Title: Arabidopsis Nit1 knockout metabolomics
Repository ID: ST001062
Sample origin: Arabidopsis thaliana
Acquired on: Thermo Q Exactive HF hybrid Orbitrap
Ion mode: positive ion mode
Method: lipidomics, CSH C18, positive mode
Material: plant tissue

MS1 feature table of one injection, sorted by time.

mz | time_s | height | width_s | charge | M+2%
354.337 | 151 | 2.5e6 | 3 | 1 | -
758.461 | 151 | 2.2e6 | 3 | 1 | 11
513.358 | 151 | 7.6e5 | 3 | 1 | -
565.405 | 152 | 1.1e6 | 3 | 1 | -
848.507 | 152 | 7.2e5 | 3 | 1 | 13
1064.346 | 152 | 6.0e5 | 17 | - | -
400.379 | 153 | 9.9e5 | 3 | 1 | -
270.280 | 153 | 6.3e5 | 3 | 1 | -
336.326 | 154 | 6.6e5 | 6 | 1 | -
415.237 | 154 | 5.7e5 | 6 | - | -
313.274 | 155 | 3.2e6 | 3 | 1 | -
683.544 | 155 | 2.6e6 | 3 | 1 | 9
745.515 | 155 | 9.5e5 | 3 | 1 | 11
140.068 | 155 | 5.6e5 | 4 | - | -
735.487 | 155 | 5.2e5 | 3 | 1 | 36
481.368 | 155 | 5.2e5 | 3 | 1 | -
369.241 | 155 | 4.9e5 | 4 | 1 | -
239.237 | 155 | 4.8e5 | 4 | - | -
660.422 | 155 | 3.1e6 | 3 | 1 | 8
593.277 | 155 | 1.4e6 | 3 | 1 | -
706.503 | 155 | 6.3e5 | 4 | 1 | 9
802.523 | 155 | 6.1e5 | 3 | 1 | -
163.133 | 156 | 1.5e6 | 13 | - | -
233.112 | 156 | 4.6e5 | 40 | - | -
421.254 | 157 | 7.1e5 | 5 | - | -
682.403 | 157 | 6.8e5 | 4 | 1 | -
768.482 | 157 | 4.9e5 | 3 | 1 | -
600.418 | 157 | 4.5e6 | 3 | - | -
674.464 | 157 | 4.0e6 | 3 | 1 | 12
799.461 | 157 | 1.7e6 | 3 | 1 | -
695.393 | 157 | 9.4e5 | 2 | 1 | -
702.497 | 157 | 6.3e5 | 3 | 1 | -
150.354 | 158 | 8.5e5 | 3 | 2 | -
639.403 | 158 | 6.2e5 | 3 | 1 | 29
150.357 | 158 | 5.9e5 | 3 | - | -
285.222 | 158 | 5.6e5 | 4 | 1 | -
806.459 | 158 | 2.1e6 | 3 | 1 | 12
801.476 | 158 | 1.3e6 | 3 | 1 | 16
828.441 | 158 | 9.7e5 | 3 | 1 | -
696.482 | 159 | 9.4e5 | 3 | 1 | -
141.001 | 159 | 3.4e6 | 50 | - | -
214.100 | 160 | 8.8e5 | 5 | - | -
783.467 | 161 | 1.1e6 | 3 | - | -
214.102 | 162 | 1.2e6 | 67 | - | -
214.074 | 162 | 4.9e5 | 20 | - | -
282.222 | 162 | 1.2e6 | 2 | 1 | -
419.277 | 162 | 5.3e5 | 3 | 1 | -
414.322 | 162 | 4.6e5 | 3 | 1 | -
520.283 | 164 | 8.0e5 | 3 | 1 | 28
666.435 | 165 | 4.6e5 | 3 | 1 | -
654.435 | 165 | 2.7e6 | 3 | 1 | 8
676.417 | 165 | 1.0e6 | 3 | 1 | 4
646.485 | 165 | 9.1e5 | 4 | 1 | 14
790.524 | 165 | 6.7e5 | 3 | 1 | 15
698.399 | 165 | 5.1e5 | 3 | 1 | -
664.456 | 165 | 4.9e5 | 3 | 1 | -
623.408 | 166 | 3.5e6 | 4 | 1 | 11
379.282 | 166 | 2.4e6 | 3 | 1 | -
565.405 | 166 | 1.1e6 | 4 | 1 | 9
181.122 | 166 | 9.7e5 | 4 | 1 | -
678.471 | 167 | 7.7e5 | 4 | 1 | 11
353.305 | 167 | 6.1e5 | 3 | 1 | 19
387.182 | 167 | 4.7e5 | 3 | 1 | -
799.461 | 167 | 8.2e5 | 3 | 1 | 24
437.342 | 167 | 4.9e5 | 3 | 1 | -
783.466 | 168 | 8.7e5 | 3 | 1 | -
599.410 | 169 | 3.7e6 | 3 | - | -
226.180 | 170 | 5.0e6 | 3 | 1 | -
408.309 | 170 | 4.5e6 | 2 | 1 | 4
270.243 | 170 | 2.9e6 | 2 | 1 | -
748.477 | 170 | 2.7e6 | 3 | 1 | 11
244.191 | 170 | 1.1e6 | 2 | 1 | -
208.170 | 170 | 7.9e5 | 3 | - | -
770.459 | 170 | 7.6e5 | 3 | 1 | 26
209.154 | 170 | 6.5e5 | 3 | - | -
227.212 | 170 | 5.7e5 | 2 | 1 | -
250.178 | 170 | 4.9e5 | 3 | - | -
473.432 | 170 | 8.3e5 | 2 | 1 | -
1060.597 | 170 | 7.2e5 | 10 | - | -
430.364 | 170 | 7.2e5 | 2 | 1 | -
1060.347 | 172 | 9.7e5 | 15 | - | -
567.421 | 172 | 7.7e5 | 3 | 1 | -
776.508 | 172 | 1.4e6 | 2 | 1 | 27
374.327 | 172 | 8.7e5 | 3 | 1 | -
783.466 | 172 | 8.4e5 | 3 | 1 | -
357.300 | 172 | 6.8e5 | 3 | 1 | -
150.354 | 172 | 6.5e5 | 2 | - | -
824.545 | 174 | 1.9e6 | 3 | 1 | 16
636.424 | 174 | 8.6e5 | 5 | 1 | -
324.217 | 175 | 3.4e6 | 32 | - | -
623.408 | 175 | 2.2e6 | 6 | 1 | 10
1071.640 | 175 | 5.1e5 | 2 | 1 | -
829.508 | 175 | 5.0e5 | 2 | 1 | 16
801.478 | 176 | 3.0e6 | 3 | 1 | 14
802.524 | 176 | 2.3e6 | 2 | 1 | 13
796.521 | 176 | 1.8e6 | 4 | 1 | 16
780.527 | 176 | 1.8e6 | 3 | 1 | 12
583.437 | 176 | 1.5e6 | 3 | 1 | 7
745.490 | 176 | 8.8e5 | 4 | 1 | 14
760.477 | 176 | 7.8e5 | 2 | - | -
163.133 | 177 | 1.6e6 | 6 | - | -
326.306 | 177 | 9.5e5 | 2 | - | -
734.461 | 177 | 5.5e5 | 2 | 1 | -
439.358 | 177 | 5.0e5 | 2 | 1 | -
850.521 | 178 | 2.4e6 | 2 | 1 | 13
328.321 | 178 | 5.0e5 | 3 | - | -
283.263 | 178 | 3.8e6 | 2 | 1 | -
600.417 | 178 | 3.2e6 | 3 | - | -
778.511 | 178 | 1.8e6 | 3 | 1 | -
794.535 | 178 | 1.7e6 | 5 | 1 | -
150.354 | 178 | 1.4e6 | 2 | - | -
599.409 | 178 | 1.2e6 | 5 | - | -
181.122 | 178 | 9.6e5 | 3 | - | -
150.357 | 178 | 9.2e5 | 2 | - | -
300.290 | 178 | 8.2e5 | 2 | - | -
491.352 | 178 | 6.6e5 | 2 | 1 | -
150.604 | 178 | 5.8e5 | 2 | - | -
265.253 | 178 | 4.7e5 | 2 | - | -
244.191 | 178 | 3.7e6 | 3 | 1 | -
431.385 | 178 | 3.7e6 | 2 | 1 | -
226.180 | 178 | 2.9e6 | 2 | 1 | -
270.243 | 178 | 2.0e6 | 3 | 1 | -
270.279 | 178 | 8.7e5 | 2 | 1 | -
473.432 | 178 | 5.0e5 | 2 | 1 | -
208.170 | 178 | 4.6e5 | 2 | - | -
408.309 | 179 | 2.9e6 | 3 | 1 | -
1154.004 | 179 | 3.0e6 | 2 | 3 | -
975.566 | 179 | 1.3e6 | 6 | 1 | 17
810.529 | 179 | 1.2e6 | 5 | 1 | 21
986.606 | 179 | 6.6e5 | 4 | 1 | 25
827.493 | 179 | 6.2e5 | 2 | - | -
310.311 | 179 | 6.2e5 | 2 | - | -
455.335 | 179 | 5.9e5 | 2 | - | -
611.467 | 179 | 5.6e5 | 5 | 1 | -
970.611 | 179 | 5.4e5 | 5 | 1 | -
565.404 | 179 | 5.2e5 | 3 | 1 | -
435.270 | 180 | 6.7e5 | 3 | 1 | -
466.375 | 180 | 4.6e5 | 2 | - | -
345.300 | 180 | 4.6e6 | 2 | 1 | -
362.327 | 180 | 3.4e6 | 3 | 1 | -
801.478 | 180 | 2.1e6 | 5 | 1 | -
796.520 | 180 | 1.3e6 | 4 | 1 | 16
327.290 | 180 | 1.0e6 | 2 | 1 | -
711.576 | 180 | 8.5e5 | 2 | 1 | -
284.295 | 181 | 9.1e5 | 2 | 1 | -
792.519 | 181 | 7.1e5 | 3 | 1 | -
991.561 | 181 | 8.9e5 | 4 | - | -
544.364 | 181 | 8.3e5 | 2 | 1 | -
131.162 | 181 | 7.9e5 | 5 | - | -
799.464 | 181 | 5.5e5 | 2 | 1 | -
830.456 | 182 | 1.7e6 | 2 | 1 | 16
815.492 | 182 | 9.8e5 | 2 | 1 | 16
652.500 | 182 | 5.8e5 | 2 | 1 | -
845.502 | 182 | 5.2e5 | 2 | 1 | -
196.619 | 182 | 5.2e5 | 2 | - | -
829.506 | 182 | 5.1e5 | 5 | - | -
973.550 | 182 | 1.0e6 | 4 | 1 | -
736.478 | 182 | 6.1e5 | 2 | 1 | -
583.437 | 183 | 1.2e6 | 5 | - | -
748.476 | 183 | 8.2e5 | 2 | 1 | -
827.492 | 183 | 7.2e5 | 5 | 1 | -
1060.096 | 183 | 1.5e6 | 11 | 1 | -
1059.592 | 183 | 6.8e5 | 4 | - | -
1059.335 | 183 | 5.2e5 | 1 | 2 | -
796.550 | 184 | 8.9e5 | 2 | 1 | -
181.122 | 184 | 8.4e5 | 4 | 1 | -
150.353 | 184 | 5.8e5 | 3 | - | -
491.353 | 184 | 5.1e5 | 4 | 1 | -
918.661 | 184 | 4.7e5 | 2 | 2 | -
467.280 | 184 | 8.6e5 | 2 | 1 | -
1076.901 | 185 | 4.8e6 | 3 | 3 | -
1084.230 | 185 | 8.0e5 | 3 | 3 | -
311.237 | 185 | 3.1e6 | 2 | 1 | -
550.359 | 185 | 6.3e5 | 6 | 1 | -
780.527 | 186 | 2.8e6 | 2 | 1 | 14
600.417 | 186 | 2.6e6 | 4 | - | -
450.379 | 186 | 2.0e6 | 2 | 1 | -
599.410 | 186 | 1.9e6 | 2 | - | -
607.292 | 186 | 7.9e5 | 2 | 1 | -
415.342 | 186 | 7.5e5 | 2 | - | -
325.221 | 186 | 7.0e5 | 32 | - | -
854.555 | 186 | 6.5e5 | 4 | 1 | -
433.353 | 186 | 6.1e5 | 2 | - | -
808.554 | 186 | 5.0e5 | 2 | 1 | -
379.264 | 186 | 2.8e6 | 2 | 1 | -
363.269 | 186 | 1.1e6 | 2 | 1 | -
478.411 | 186 | 5.9e5 | 2 | - | -
301.141 | 187 | 2.8e6 | 10 | 1 | -
214.078 | 187 | 1.4e6 | 21 | - | -
437.342 | 187 | 1.2e6 | 2 | 1 | -
131.163 | 187 | 9.0e5 | 6 | - | -
214.074 | 187 | 5.7e5 | 5 | - | -
440.789 | 188 | 5.2e5 | 2 | 2 | -
757.466 | 188 | 4.7e5 | 4 | - | -
441.394 | 188 | 4.9e6 | 2 | 1 | -
481.387 | 188 | 3.6e6 | 2 | 1 | -
489.281 | 188 | 1.5e6 | 4 | 1 | -
788.544 | 188 | 6.7e5 | 2 | 1 | -
1060.848 | 188 | 5.3e5 | 2 | - | -
754.466 | 189 | 2.1e6 | 2 | 1 | -
479.252 | 189 | 2.1e6 | 4 | 1 | 31
567.421 | 189 | 1.5e6 | 2 | 1 | -
811.497 | 189 | 1.4e6 | 2 | - | -
812.504 | 189 | 1.2e6 | 2 | 1 | -
770.534 | 189 | 6.5e5 | 2 | 1 | -
483.264 | 189 | 6.5e5 | 3 | - | -
405.319 | 189 | 5.1e5 | 2 | - | -
140.068 | 189 | 5.1e5 | 3 | - | -
242.121 | 189 | 4.9e5 | 168 | - | -
819.597 | 189 | 3.9e6 | 3 | 1 | 13
783.466 | 190 | 3.7e6 | 2 | 1 | -
437.267 | 190 | 3.5e6 | 3 | 1 | 8
778.510 | 190 | 1.4e6 | 2 | 1 | -
485.361 | 190 | 1.3e6 | 2 | 1 | -
848.542 | 190 | 5.3e5 | 2 | 1 | -
600.418 | 190 | 3.7e6 | 5 | - | -
1148.672 | 190 | 2.3e6 | 2 | 3 | -
527.338 | 190 | 1.1e6 | 4 | 1 | -
463.379 | 190 | 6.7e5 | 2 | - | -
413.784 | 191 | 7.2e5 | 2 | - | -
826.521 | 191 | 1.7e6 | 3 | 1 | 11
428.789 | 191 | 8.3e5 | 3 | 2 | -
844.497 | 191 | 6.6e5 | 2 | - | -
567.442 | 191 | 6.2e5 | 3 | - | -
426.791 | 192 | 6.8e5 | 3 | 2 | -
834.566 | 192 | 4.8e5 | 2 | 1 | -
258.098 | 192 | 4.6e5 | 168 | - | -
787.495 | 192 | 3.1e6 | 3 | 1 | 12
518.406 | 192 | 2.9e6 | 3 | 1 | -
822.566 | 192 | 2.0e6 | 5 | 1 | 15
599.410 | 192 | 1.4e6 | 5 | - | -
359.316 | 192 | 1.2e6 | 3 | 1 | -
481.386 | 192 | 9.0e5 | 1 | - | -
150.354 | 192 | 7.9e5 | 3 | - | -
803.494 | 192 | 7.4e5 | 2 | - | -
833.449 | 192 | 6.0e5 | 2 | - | -
150.357 | 192 | 5.6e5 | 3 | - | -
843.524 | 192 | 5.6e5 | 2 | - | -
838.563 | 192 | 5.1e5 | 2 | 1 | -
491.353 | 192 | 5.0e5 | 3 | 1 | -
828.494 | 192 | 2.1e6 | 2 | - | -
310.311 | 193 | 2.9e6 | 3 | 1 | -
214.080 | 193 | 1.2e6 | 6 | - | -
666.472 | 193 | 2.6e6 | 2 | 1 | -
301.141 | 193 | 2.1e6 | 4 | 1 | -
780.526 | 193 | 1.9e6 | 4 | - | -
413.267 | 193 | 1.4e6 | 5 | 1 | -
436.342 | 193 | 1.2e6 | 5 | - | -
688.453 | 193 | 8.4e5 | 2 | 1 | -
722.477 | 193 | 8.1e5 | 2 | 1 | -
565.405 | 194 | 5.4e5 | 2 | 1 | -
214.074 | 194 | 4.6e5 | 15 | - | -
796.550 | 194 | 4.4e6 | 5 | 1 | -
812.544 | 194 | 2.9e6 | 4 | 1 | -
830.555 | 194 | 2.6e6 | 2 | 1 | 15
806.457 | 194 | 2.3e6 | 2 | 1 | -
181.122 | 194 | 2.0e6 | 3 | - | -
527.337 | 194 | 2.0e6 | 3 | 1 | -
820.550 | 194 | 2.0e6 | 4 | 1 | -
848.581 | 194 | 1.9e6 | 4 | 1 | 22
975.567 | 194 | 1.4e6 | 2 | 1 | -
818.530 | 194 | 1.0e6 | 3 | - | -
478.390 | 194 | 1.0e6 | 7 | 1 | -
441.797 | 194 | 9.4e5 | 3 | 2 | -
410.778 | 194 | 8.9e5 | 5 | 2 | -
922.579 | 194 | 8.1e5 | 2 | - | -
811.496 | 194 | 7.7e5 | 2 | - | -
366.264 | 194 | 7.2e5 | 26 | - | -
190.625 | 194 | 7.0e5 | 2 | - | -
834.526 | 194 | 6.8e5 | 2 | 1 | -
852.536 | 194 | 5.9e5 | 1 | - | -
433.799 | 194 | 5.2e5 | 3 | 2 | -
832.513 | 194 | 5.1e5 | 2 | - | -
190.870 | 194 | 4.9e5 | 2 | - | -
441.373 | 194 | 4.7e5 | 2 | - | -
783.466 | 195 | 1.9e6 | 2 | - | -
190.620 | 195 | 1.1e6 | 2 | - | -
206.090 | 195 | 7.1e5 | 20 | - | -
778.509 | 195 | 6.6e5 | 3 | 1 | -
1077.913 | 195 | 6.2e5 | 2 | - | -
792.517 | 195 | 5.2e5 | 3 | 1 | -
819.443 | 195 | 4.8e5 | 2 | - | -
141.001 | 195 | 3.8e6 | 14 | - | -
1071.569 | 195 | 1.9e6 | 2 | 3 | -
214.101 | 195 | 1.1e6 | 27 | - | -
217.089 | 195 | 8.8e5 | 18 | - | -
216.095 | 195 | 7.9e5 | 11 | - | -
362.342 | 195 | 4.7e5 | 2 | - | -
810.528 | 195 | 2.4e6 | 3 | 1 | -
829.509 | 195 | 1.6e6 | 4 | 1 | 15
298.311 | 195 | 5.1e5 | 3 | - | -
600.418 | 196 | 4.7e6 | 2 | - | -
794.534 | 196 | 2.3e6 | 6 | 1 | -
557.443 | 196 | 2.2e6 | 2 | 2 | -
285.279 | 196 | 1.6e6 | 2 | - | -
489.313 | 196 | 1.6e6 | 2 | 1 | -
365.324 | 196 | 1.0e6 | 3 | - | -
249.258 | 196 | 7.1e5 | 2 | - | -
506.339 | 196 | 7.0e5 | 2 | - | -
791.552 | 196 | 6.8e5 | 3 | - | -
723.632 | 196 | 6.1e5 | 2 | - | -
770.498 | 196 | 4.9e5 | 3 | - | -
611.468 | 196 | 4.4e6 | 3 | 1 | 9
808.558 | 196 | 3.7e6 | 3 | 1 | 11
773.520 | 196 | 1.9e6 | 3 | 1 | 20
682.467 | 196 | 1.5e6 | 2 | - | -
660.461 | 196 | 9.6e5 | 2 | 1 | -
736.598 | 196 | 7.8e5 | 2 | 2 | -
214.106 | 196 | 5.9e5 | 9 | - | -
780.526 | 197 | 4.7e6 | 2 | 1 | 16
214.102 | 197 | 1.2e6 | 12 | - | -
425.342 | 197 | 8.7e5 | 2 | - | -
219.048 | 197 | 7.1e5 | 87 | - | -
159.031 | 197 | 6.9e5 | 11 | - | -
772.512 | 197 | 5.9e5 | 2 | - | -
160.023 | 197 | 5.8e5 | 12 | - | -
755.508 | 197 | 4.8e5 | 2 | 1 | -
970.610 | 197 | 4.6e5 | 3 | - | -
629.403 | 197 | 3.3e6 | 4 | 1 | -
806.536 | 197 | 2.6e6 | 4 | 1 | -
776.508 | 197 | 1.5e6 | 2 | 1 | -
790.558 | 197 | 8.1e5 | 3 | - | -
420.290 | 197 | 6.7e5 | 2 | - | -
140.068 | 197 | 6.3e5 | 3 | - | -
284.295 | 197 | 5.0e5 | 2 | - | -
736.493 | 198 | 4.3e6 | 2 | 1 | 15
787.497 | 198 | 1.2e6 | 2 | - | -
758.474 | 198 | 1.2e6 | 2 | 1 | -
335.259 | 198 | 8.3e5 | 2 | - | -
744.518 | 198 | 7.1e5 | 2 | 1 | -
559.400 | 198 | 5.0e5 | 2 | - | -
828.576 | 198 | 4.9e5 | 3 | 1 | -
798.566 | 198 | 2.3e6 | 3 | 1 | 11
567.421 | 198 | 1.9e6 | 2 | 1 | 11
449.286 | 198 | 8.4e5 | 2 | 1 | -
810.490 | 198 | 4.7e5 | 2 | - | -
804.540 | 198 | 4.6e5 | 2 | - | -
811.498 | 199 | 4.8e6 | 3 | 1 | -
336.327 | 199 | 1.9e6 | 2 | 1 | -
856.572 | 199 | 1.2e6 | 4 | 1 | 15
262.253 | 199 | 1.2e6 | 2 | - | -
817.472 | 199 | 3.7e6 | 2 | 1 | -
131.163 | 199 | 1.0e6 | 5 | - | -
624.448 | 199 | 8.5e5 | 2 | - | -
568.380 | 199 | 4.9e5 | 2 | 1 | -
441.797 | 199 | 6.8e5 | 4 | 2 | -
407.314 | 200 | 7.2e5 | 2 | - | -
628.196 | 200 | 2.5e6 | 2 | 1 | 36
730.467 | 200 | 1.6e6 | 2 | 1 | -
882.587 | 200 | 1.1e6 | 3 | 1 | 13
815.528 | 200 | 7.5e5 | 3 | 1 | -
607.421 | 200 | 6.9e5 | 2 | 1 | -
425.342 | 200 | 5.2e5 | 2 | 1 | -
788.544 | 201 | 9.9e5 | 2 | 1 | -
413.342 | 201 | 1.6e6 | 2 | 1 | -
479.353 | 201 | 1.5e6 | 2 | 1 | -
394.295 | 201 | 6.5e5 | 2 | - | -
312.326 | 202 | 1.7e6 | 2 | 1 | -
1007.557 | 202 | 8.4e5 | 3 | 1 | 20
519.345 | 202 | 6.0e5 | 2 | - | -
401.342 | 202 | 1.5e6 | 2 | 1 | -
819.479 | 202 | 4.6e5 | 4 | - | -
802.560 | 203 | 6.4e5 | 3 | 1 | -
301.141 | 203 | 4.3e6 | 7 | 1 | -
324.217 | 203 | 3.1e6 | 8 | 1 | -
615.426 | 203 | 6.3e5 | 2 | 1 | -
420.773 | 203 | 5.6e5 | 3 | 2 | -
824.541 | 203 | 5.0e5 | 2 | 1 | -
798.564 | 204 | 2.9e6 | 5 | 1 | 12
836.581 | 204 | 1.1e6 | 2 | 1 | -
686.477 | 204 | 7.0e5 | 2 | 1 | -
703.508 | 204 | 5.2e5 | 2 | 2 | -
652.479 | 204 | 4.9e5 | 2 | - | -
876.574 | 204 | 1.7e6 | 2 | 1 | 15
814.560 | 204 | 1.6e6 | 3 | 1 | -
840.540 | 204 | 1.3e6 | 2 | 1 | 18
765.456 | 204 | 1.0e6 | 3 | 1 | 13
427.799 | 204 | 1.0e6 | 3 | 2 | -
828.576 | 204 | 8.6e5 | 2 | 1 | -
681.495 | 204 | 5.6e5 | 2 | 2 | -
131.163 | 204 | 1.1e6 | 10 | - | -
776.508 | 204 | 5.5e5 | 2 | 1 | -
659.482 | 205 | 6.5e5 | 2 | - | -
830.510 | 205 | 1.1e6 | 2 | - | -
846.514 | 205 | 7.2e5 | 2 | 1 | -
462.343 | 206 | 1.4e6 | 2 | - | -
442.804 | 206 | 1.3e6 | 3 | 2 | -
411.786 | 206 | 1.3e6 | 7 | 2 | -
300.145 | 206 | 1.1e6 | 35 | - | -
637.468 | 206 | 9.9e5 | 1 | 2 | -
815.526 | 206 | 9.6e5 | 3 | - | -
434.807 | 206 | 9.2e5 | 3 | 2 | -
851.469 | 206 | 8.0e5 | 2 | - | -
966.631 | 206 | 5.7e5 | 4 | 1 | -
816.573 | 206 | 4.7e5 | 3 | - | -
784.558 | 206 | 4.8e6 | 2 | 1 | 14
796.549 | 206 | 3.9e6 | 2 | 1 | -
850.597 | 206 | 3.4e6 | 3 | 1 | 14
591.920 | 206 | 2.9e6 | 2 | - | -
587.468 | 206 | 2.2e6 | 2 | 1 | -
